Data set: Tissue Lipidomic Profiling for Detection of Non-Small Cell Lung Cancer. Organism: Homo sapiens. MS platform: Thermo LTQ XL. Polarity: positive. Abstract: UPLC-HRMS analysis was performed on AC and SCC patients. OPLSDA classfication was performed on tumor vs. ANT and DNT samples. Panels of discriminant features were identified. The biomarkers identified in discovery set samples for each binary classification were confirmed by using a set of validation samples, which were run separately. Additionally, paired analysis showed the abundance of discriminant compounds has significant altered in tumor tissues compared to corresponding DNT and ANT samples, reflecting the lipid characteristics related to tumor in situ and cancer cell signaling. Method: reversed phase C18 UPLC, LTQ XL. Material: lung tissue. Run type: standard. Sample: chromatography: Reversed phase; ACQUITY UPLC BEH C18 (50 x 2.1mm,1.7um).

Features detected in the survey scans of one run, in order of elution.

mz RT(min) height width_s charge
176.1075 16.91 2.1e3 31 -
146.0799 16.91 1.9e3 21 -
457.3980 16.91 1.7e3 16 -
96.0796 16.91 1.4e3 21 -
808.7354 16.95 4.0e3 14 -
429.3912 16.95 3.4e3 14 -
358.3691 16.95 3.3e3 21 -
158.1162 16.95 3.0e3 33 -
148.9341 16.95 2.1e3 31 -
69.0438 16.95 2.0e3 26 -
83.0735 16.95 1.7e3 23 -
443.3912 16.95 1.7e3 28 -
429.7920 16.98 4.0e3 31 -
218.1393 16.98 3.7e3 33 -
70.9344 16.98 3.4e3 33 -
177.0340 16.98 3.2e3 16 -
167.0115 16.98 2.7e3 19 -
325.2212 16.98 2.2e3 14 -
432.2400 16.98 2.0e3 16 -
60.4399 16.98 2.0e3 40 -
53.9814 16.98 1.6e3 28 -
68.7675 16.98 1.6e3 21 -
135.0020 17.02 4.4e3 49 -
338.3316 17.02 3.4e3 42 -
350.2665 17.02 3.3e3 14 -
680.4780 17.02 2.4e3 23 -
302.1424 17.02 1.8e3 47 -
796.7300 17.06 3.9e3 12 -
824.7613 17.06 3.7e3 9 -
848.7639 17.06 3.3e3 31 -
69.6357 17.06 1.9e3 42 -
61.0387 17.10 9.6e3 38 -
797.1197 17.10 4.9e3 19 -
199.2865 17.10 3.0e3 30 -
1229.9881 17.10 2.5e3 38 -
224.9550 17.10 2.2e3 63 -
151.0959 17.14 8.7e3 9 -
274.2755 17.14 4.6e3 84 1
822.7470 17.14 4.5e3 16 -
141.1014 17.14 3.3e3 37 -
240.1438 17.14 2.4e3 30 -
301.1424 17.18 4.9e3 35 -
427.3854 17.18 1.9e3 26 -
68.7699 17.18 1.8e3 42 -
197.3697 17.22 1.1e4 42 -
199.2820 17.22 7.2e3 28 -
429.7993 17.22 4.3e3 19 -
618.9084 17.22 3.3e3 19 -
332.1464 17.22 2.8e3 35 -
315.7719 17.22 2.2e3 19 -
65.0181 17.22 1.9e3 52 -
967.0422 17.26 3.2e3 19 -
836.7618 17.26 2.9e3 23 -
241.7634 17.26 2.6e3 19 -
401.3706 17.26 2.3e3 40 -
80.0236 17.26 1.8e3 35 -
121.1394 17.26 1.4e3 16 -
70.9344 17.30 3.4e3 21 -
1229.9684 17.30 2.8e3 16 -
180.1004 17.30 1.4e3 30 -
384.3344 17.34 6.7e3 26 -
876.7934 17.34 3.7e3 14 -
878.8143 17.34 2.8e3 12 -
422.2997 17.34 2.7e3 45 -
112.0494 17.34 2.6e3 45 -
177.1269 17.34 2.2e3 26 -
294.9361 17.34 2.0e3 21 -
383.3963 17.34 1.9e3 28 -
338.3430 17.37 7.3e3 61 -
850.7796 17.37 6.6e3 9 1
104.0697 17.37 5.6e3 14 -
825.7641 17.37 3.1e3 16 -
217.1052 17.37 2.3e3 33 -
197.3648 17.41 1.0e4 19 -
429.4137 17.41 4.3e3 54 -
149.0220 17.41 3.7e3 47 -
101.0699 17.41 3.4e3 42 -
358.3691 17.41 3.0e3 26 -
86.0588 17.41 2.2e3 19 -
197.2844 17.41 2.0e3 12 -
53.9780 17.41 1.2e3 12 -
199.2753 17.45 6.4e3 23 -
96.0466 17.45 6.1e3 61 -
273.2520 17.45 2.6e3 56 -
166.1063 17.45 2.0e3 14 -
221.0590 17.45 1.9e3 21 -
234.1339 17.49 2.2e3 19 -
53.9795 17.53 1.4e3 26 -
373.3431 17.57 1.1e4 26 -
216.9208 17.57 3.1e3 30 -
148.9340 17.57 2.7e3 14 -
1142.2512 17.57 1.8e3 37 -
119.1056 17.57 1.8e3 30 -
618.9223 17.61 3.3e3 12 -
967.0627 17.61 3.2e3 19 -
252.1601 17.61 2.7e3 42 -
213.1583 17.61 1.5e3 19 -
852.7963 17.65 6.5e3 14 -
53.9837 17.65 1.9e3 45 -
197.2901 17.65 1.8e3 14 -
105.0701 17.65 1.5e3 26 -
96.0797 17.69 2.9e3 14 -
69.6357 17.69 2.4e3 21 -
216.1596 17.69 2.3e3 14 -
315.7800 17.69 2.3e3 21 -
88.5684 17.69 2.0e3 52 -
141.1543 17.73 2.0e3 14 -
197.4511 17.73 1.9e3 14 -
197.3728 17.77 1.1e4 7 -
443.3927 17.80 2.3e3 30 -
167.0115 17.84 1.8e3 16 -
